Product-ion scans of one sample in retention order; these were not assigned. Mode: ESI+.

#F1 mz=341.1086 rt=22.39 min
71.9245 <100>; 91.0582 <23>; 176.8010 <23>; 300.7144 <27>; 306.2193 <22>

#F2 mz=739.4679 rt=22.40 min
52.0125 <6>; 70.9793 <100>; 136.9402 <12>; 184.0736 <30>; 185.0755 <8>; 328.1466 <8>;
361.4157 <8>; 401.2091 <9>; 623.7880 <7>; 724.0099 <9>; 739.4628 <27>

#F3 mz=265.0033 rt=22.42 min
72.0013 <15>; 147.8846 <3>; 241.9875 <13>; 256.0032 <78>; 265.0037 <100>

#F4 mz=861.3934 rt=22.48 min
72.9299 <13>; 184.0736 <39>; 275.2028 <5>; 572.0986 <4>; 723.9179 <5>; 740.2396 <4>;
740.3742 <6>; 740.7524 <5>; 745.4813 <34>; 767.4593 <100>; 825.4165 <29>

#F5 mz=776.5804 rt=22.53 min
58.0661 <24>; 74.0608 <4>; 76.0765 <100>; 184.0735 <24>; 355.0690 <5>; 603.5358 <10>

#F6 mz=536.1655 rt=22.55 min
149.0456 <7>; 167.0554 <12>; 223.0639 <5>; 239.0956 <7>; 281.0504 <13>; 299.0619 <100>;
359.0290 <11>; 415.0370 <29>; 503.1084 <21>; 519.1387 <4>

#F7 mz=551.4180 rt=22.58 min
142.9488 <9>; 147.0757 <4>; 149.0601 <7>; 150.0645 <4>; 190.1704 <5>; 223.7715 <4>;
264.2693 <55>; 390.3746 <21>; 408.3825 <37>; 437.5058 <4>; 439.2040 <21>; 479.2462 <5>;
488.3494 <70>; 495.2668 <100>; 551.4175 <8>

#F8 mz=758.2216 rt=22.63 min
58.0661 <46>; 91.0582 <6>; 149.8513 <5>; 184.0738 <34>; 221.0857 <5>; 225.0424 <9>;
239.0954 <25>; 281.0523 <20>; 299.0619 <100>; 341.0193 <5>; 355.0705 <32>; 359.0288 <28>;
415.0375 <37>; 429.0880 <43>; 503.1067 <28>

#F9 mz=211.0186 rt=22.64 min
71.2401 <43>; 71.7436 <4>; 73.6537 <4>; 74.5897 <5>; 83.7116 <4>; 170.6350 <4>;
173.0032 <53>; 211.0191 <100>

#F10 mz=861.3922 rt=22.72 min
61.8984 <5>; 104.9111 <5>; 184.0727 <42>; 260.8134 <6>; 302.9210 <6>; 745.4769 <49>;
767.4594 <100>; 825.4175 <71>

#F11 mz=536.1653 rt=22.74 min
149.0455 <7>; 167.0556 <14>; 239.0967 <5>; 281.0511 <15>; 297.0837 <5>; 299.0620 <100>;
359.0292 <11>; 415.0366 <32>; 503.1078 <22>; 519.1395 <4>

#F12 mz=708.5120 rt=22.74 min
184.0733 <22>; 551.3295 <24>; 607.3917 <76>; 663.4541 <100>

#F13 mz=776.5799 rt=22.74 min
58.0660 <23>; 76.0765 <100>; 184.0737 <22>; 355.0708 <4>; 371.0990 <4>; 603.5328 <10>

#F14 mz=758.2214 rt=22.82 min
58.0661 <50>; 91.0582 <7>; 149.0450 <5>; 156.0605 <4>; 167.0558 <16>; 173.9387 <5>;
184.0737 <24>; 225.0442 <6>; 239.0952 <27>; 281.0529 <18>; 299.0619 <100>; 299.0938 <6>;
355.0704 <28>; 359.0297 <30>; 402.7972 <5>; 415.0338 <33>; 429.0874 <46>; 503.1097 <37>;
578.3008 <5>

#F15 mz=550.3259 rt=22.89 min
107.0495 <9>; 108.0531 <4>; 124.8279 <1>; 142.9481 <6>; 149.0599 <16>; 150.0630 <11>;
151.0650 <1>; 167.0703 <8>; 168.0735 <5>; 169.0757 <1>; 221.0847 <1>; 239.0956 <3>;
259.3182 <1>; 295.1040 <1>; 299.0631 <1>; 369.1217 <1>; 406.2096 <1>; 420.3550 <6>;
421.3579 <10>; 448.0535 <1>; 448.3765 <1>; 543.8089 <1>; 550.3245 <100>

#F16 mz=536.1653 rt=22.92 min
149.0452 <9>; 167.0554 <12>; 223.0647 <6>; 239.0950 <6>; 281.0511 <18>; 299.0620 <100>;
359.0274 <11>; 415.0374 <26>; 503.1089 <21>

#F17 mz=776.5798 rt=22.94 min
58.0661 <24>; 76.0765 <100>; 184.0734 <18>; 355.0702 <8>; 603.5339 <13>

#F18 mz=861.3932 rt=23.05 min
71.0211 <15>; 71.0253 <42>; 184.0734 <39>; 266.9225 <5>; 504.0947 <6>; 604.5472 <5>;
723.8571 <7>; 745.4782 <45>; 753.9576 <5>; 767.4584 <100>; 825.4177 <46>

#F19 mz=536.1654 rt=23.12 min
70.9659 <4>; 70.9702 <11>; 149.0450 <9>; 167.0559 <12>; 223.0647 <5>; 239.0958 <7>;
281.0516 <14>; 299.0619 <100>; 359.0289 <11>; 415.0369 <29>; 503.1080 <25>; 519.1395 <4>

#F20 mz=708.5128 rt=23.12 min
71.0036 <8>; 71.0080 <14>; 184.0734 <20>; 551.3318 <21>; 607.3921 <75>; 663.4550 <100>

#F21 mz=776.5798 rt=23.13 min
58.0661 <23>; 76.0765 <100>; 184.0733 <17>; 355.0708 <9>; 371.1010 <5>

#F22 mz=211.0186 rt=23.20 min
68.9586 <4>; 117.1540 <4>; 155.0760 <4>; 173.0030 <70>; 175.8656 <4>; 211.0190 <100>

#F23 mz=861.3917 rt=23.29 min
184.0742 <20>; 427.0216 <4>; 723.9621 <5>; 745.4788 <34>; 767.4584 <100>; 825.4119 <27>

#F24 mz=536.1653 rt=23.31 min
149.0454 <8>; 167.0557 <11>; 223.0642 <7>; 239.0956 <7>; 281.0510 <13>; 299.0621 <100>;
359.0289 <11>; 415.0371 <34>; 503.1085 <22>; 519.1415 <5>

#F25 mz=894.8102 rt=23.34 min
88.0765 <8>; 184.0737 <44>; 263.2537 <5>; 549.4872 <23>; 551.5045 <50>; 556.8336 <7>;
577.5193 <100>; 605.5491 <7>

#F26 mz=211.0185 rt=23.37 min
71.0328 <48>; 90.8963 <3>; 136.8193 <4>; 149.8326 <4>; 173.0030 <72>; 211.0189 <100>

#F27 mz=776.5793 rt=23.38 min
58.0661 <28>; 76.0765 <100>; 184.0737 <20>; 355.0705 <10>; 371.1029 <5>; 603.5301 <5>

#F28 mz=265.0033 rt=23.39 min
111.1126 <3>; 118.1531 <4>; 151.1425 <4>; 212.2463 <4>; 223.9769 <5>; 241.9881 <19>;
256.0033 <78>; 265.0033 <100>

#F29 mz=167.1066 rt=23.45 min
71.0529 <15>; 71.0569 <74>; 82.9900 <100>; 85.0654 <7>; 149.0239 <8>; 167.1072 <7>

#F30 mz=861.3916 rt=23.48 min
184.0735 <32>; 205.0307 <4>; 655.9045 <4>; 723.8906 <5>; 724.0033 <6>; 745.4767 <45>;
767.4596 <100>; 825.4173 <37>

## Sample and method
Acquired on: Q Exactive
Run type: standard
Material: lipid standard mix
Method: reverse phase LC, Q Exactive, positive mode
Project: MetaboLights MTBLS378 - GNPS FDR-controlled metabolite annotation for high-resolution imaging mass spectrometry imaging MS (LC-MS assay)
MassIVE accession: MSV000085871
